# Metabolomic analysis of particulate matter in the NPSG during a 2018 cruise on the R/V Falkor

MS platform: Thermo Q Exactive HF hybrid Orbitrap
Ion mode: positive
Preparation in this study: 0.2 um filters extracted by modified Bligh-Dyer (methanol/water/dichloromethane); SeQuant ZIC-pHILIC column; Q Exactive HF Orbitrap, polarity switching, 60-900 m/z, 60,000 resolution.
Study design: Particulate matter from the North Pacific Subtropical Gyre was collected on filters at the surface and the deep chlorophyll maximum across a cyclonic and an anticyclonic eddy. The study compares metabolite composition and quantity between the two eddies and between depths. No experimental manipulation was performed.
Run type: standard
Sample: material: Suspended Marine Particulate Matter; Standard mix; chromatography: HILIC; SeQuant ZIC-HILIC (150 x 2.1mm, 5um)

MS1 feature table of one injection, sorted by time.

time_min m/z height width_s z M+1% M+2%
15.08 276.181 4.6e4 51 - - -
15.08 112.087 4.5e4 22 - - -
15.08 250.128 4.5e4 125 - - -
15.08 376.233 4.3e4 48 - - -
15.09 166.086 4.8e4 124 - - -
15.09 74.531 4.5e4 17 - - -
15.09 603.893 4.3e4 6 - - -
15.12 130.159 6.1e4 179 - - -
15.12 274.274 4.5e4 48 - - -
15.14 170.089 5.0e4 39 - - -
15.14 112.086 4.3e4 13 - - -
15.15 226.034 5.0e4 94 - - -
15.15 74.033 4.2e4 16 - - -
15.17 367.094 5.7e4 88 - - -
15.17 151.112 5.0e4 248 - - -
15.17 143.003 4.7e4 69 - - -
15.17 80.980 4.1e4 50 - - -
15.18 127.075 8.2e4 17 - - -
15.18 272.009 4.1e4 24 - - -
15.20 133.097 4.3e4 20 - - -
15.21 130.098 6.3e4 26 - - -
15.21 137.984 4.4e4 22 - - -
15.21 180.102 4.4e4 12 - - -
15.28 257.138 4.4e4 41 - - -
15.28 274.165 4.2e4 20 - - -
15.28 254.999 4.2e4 36 - - -
15.31 200.042 2.8e5 392 - - -
15.31 312.016 4.3e4 65 - - -
15.32 224.037 1.8e5 228 - - -
15.32 308.990 9.9e4 184 - - -
15.32 137.056 7.0e4 53 - - -
15.32 217.107 6.3e4 165 - - -
15.35 244.024 1.2e5 4 - - -
15.35 112.087 4.8e4 10 - - -
15.38 125.020 1.8e5 442 - - -
15.40 129.091 4.3e4 167 - - -
15.41 122.689 6.3e4 85 - - -
15.47 72.081 1.5e5 21 - - -
15.47 108.056 4.8e4 14 - - -
15.47 271.154 4.3e4 41 - - -
15.47 211.096 4.2e4 10 - - -
15.49 647.883 4.4e4 253 - - -
15.50 167.047 2.8e5 421 - - -
15.50 439.995 6.9e4 33 - - -
15.50 186.112 4.3e4 61 - - -
15.52 106.038 6.4e4 186 - - -
15.52 184.057 5.3e4 100 - - -
15.59 168.595 6.7e4 14 - - -
15.59 74.531 4.7e4 25 - - -
15.61 95.049 6.2e4 19 - - -
15.61 112.087 5.1e4 33 - - -
15.61 257.139 4.6e4 5 - - -
15.61 111.067 4.4e4 312 - - -
15.62 348.202 4.8e4 242 - - -
15.62 455.962 4.3e4 74 - - -
15.64 242.020 1.3e5 339 - - -
15.64 499.952 7.3e4 18 - - -
15.64 187.108 6.9e4 38 - - -
15.67 177.055 4.7e4 14 - - -
15.68 128.082 4.7e4 33 - - -
15.70 352.980 1.2e5 346 - - -
15.70 243.016 8.3e4 109 - - -
15.70 115.087 5.8e4 112 - - -
15.70 244.154 4.8e4 16 - - -
15.71 149.060 4.7e4 107 - - -
15.71 280.999 4.3e4 48 - - -
15.73 89.060 4.9e4 95 - - -
15.76 396.970 1.8e5 328 - - -
15.76 127.075 7.4e4 24 - - -
15.76 241.155 4.7e4 89 - - -
15.76 136.087 4.2e4 22 - - -
15.77 141.005 2.4e5 367 - - -
15.77 115.059 5.8e4 40 - - -
15.77 74.033 4.3e4 32 - - -
15.79 197.154 4.6e4 40 - - -
15.82 228.019 6.5e4 116 - - -
15.82 376.233 4.5e4 75 - - -
15.82 163.075 4.4e4 88 - - -
15.83 270.011 2.0e5 356 - - -
15.83 247.166 5.9e4 51 - - -
15.88 161.063 2.1e5 21 - - -
15.88 336.326 4.3e4 91 - - -
15.89 244.024 5.9e4 8 - - -
15.91 146.081 5.2e4 135 - - -
15.91 274.165 4.2e4 40 - - -
15.95 544.939 4.5e4 97 - - -
15.97 127.075 7.8e4 34 - - -
15.97 202.040 5.2e4 14 - - -
15.98 392.228 5.1e4 130 - - -
16.00 288.180 4.4e4 36 - - -
16.01 543.941 4.4e4 88 - - -
16.09 186.112 4.4e4 152 - - -
16.10 199.006 1.8e5 390 - - -
16.10 117.091 4.7e4 77 - - -
16.10 330.965 4.7e4 14 - - -
16.10 151.123 4.2e4 24 - - -
16.12 496.917 4.4e4 18 - - -
16.12 163.075 4.4e4 135 - - -
16.19 277.110 1.9e5 21 - - -
16.21 501.914 8.9e4 151 - - -
